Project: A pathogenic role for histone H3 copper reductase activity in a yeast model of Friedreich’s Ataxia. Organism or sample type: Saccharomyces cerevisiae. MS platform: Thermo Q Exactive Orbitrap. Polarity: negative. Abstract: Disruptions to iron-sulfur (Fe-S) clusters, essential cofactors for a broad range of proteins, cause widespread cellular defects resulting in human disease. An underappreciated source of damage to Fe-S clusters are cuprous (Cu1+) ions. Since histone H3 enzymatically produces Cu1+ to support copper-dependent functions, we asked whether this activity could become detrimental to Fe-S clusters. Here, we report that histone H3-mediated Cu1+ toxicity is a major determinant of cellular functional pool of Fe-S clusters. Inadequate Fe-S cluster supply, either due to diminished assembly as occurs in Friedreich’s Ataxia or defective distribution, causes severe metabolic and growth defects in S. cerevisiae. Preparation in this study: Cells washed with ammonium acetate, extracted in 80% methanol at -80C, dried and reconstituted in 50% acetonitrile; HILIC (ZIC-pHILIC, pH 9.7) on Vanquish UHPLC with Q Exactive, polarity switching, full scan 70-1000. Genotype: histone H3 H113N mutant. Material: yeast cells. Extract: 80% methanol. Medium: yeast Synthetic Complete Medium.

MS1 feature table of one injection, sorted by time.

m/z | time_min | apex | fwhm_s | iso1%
181.0711 | 2.84 | 6.6e4 | 124 | -
157.0607 | 2.84 | 6.5e4 | 67 | -
135.0110 | 2.84 | 6.3e4 | 21 | -
606.2012 | 2.84 | 5.3e4 | 21 | -
374.1719 | 2.84 | 4.4e4 | 18 | -
147.0260 | 2.84 | 4.1e4 | 42 | -
99.0075 | 2.89 | 1.4e6 | 36 | 4
131.0338 | 2.89 | 8.7e5 | 39 | 6
173.0446 | 2.89 | 8.1e5 | 33 | 9
188.0347 | 2.89 | 5.6e5 | 21 | 10
188.1199 | 2.89 | 4.7e5 | 36 | -
250.0943 | 2.89 | 3.7e5 | 30 | -
188.1600 | 2.89 | 2.6e5 | 21 | -
328.1876 | 2.89 | 2.3e5 | 24 | 20
272.1505 | 2.89 | 1.9e5 | 18 | -
165.0772 | 2.89 | 1.9e5 | 18 | -
202.0173 | 2.89 | 1.2e5 | 30 | -
343.1983 | 2.89 | 1.1e5 | 27 | -
198.0766 | 2.89 | 9.8e4 | 21 | -
156.0292 | 2.89 | 8.9e4 | 58 | -
153.0659 | 2.89 | 8.4e4 | 123 | -
199.0246 | 2.89 | 7.8e4 | 15 | -
146.0741 | 2.89 | 7.3e4 | 18 | -
293.1001 | 2.89 | 6.9e4 | 27 | -
362.1456 | 2.89 | 5.2e4 | 24 | -
100.0028 | 2.89 | 4.2e4 | 43 | -
113.0596 | 2.89 | 4.0e4 | 18 | -
377.1567 | 2.89 | 3.3e4 | 18 | -
176.0378 | 2.95 | 8.5e5 | 30 | 8
169.0609 | 2.95 | 3.6e5 | 33 | -
392.1495 | 2.95 | 2.2e5 | 24 | -
227.1032 | 2.95 | 2.1e5 | 33 | -
324.1927 | 2.95 | 1.9e5 | 42 | -
119.0161 | 2.95 | 1.6e5 | 27 | -
126.9347 | 2.95 | 1.6e5 | 21 | -
128.9317 | 2.95 | 1.2e5 | 18 | -
363.1232 | 2.95 | 1.1e5 | 36 | -
365.1385 | 2.95 | 7.4e4 | 39 | -
146.0513 | 2.95 | 6.4e4 | 45 | -
487.6492 | 2.95 | 6.2e4 | 39 | -
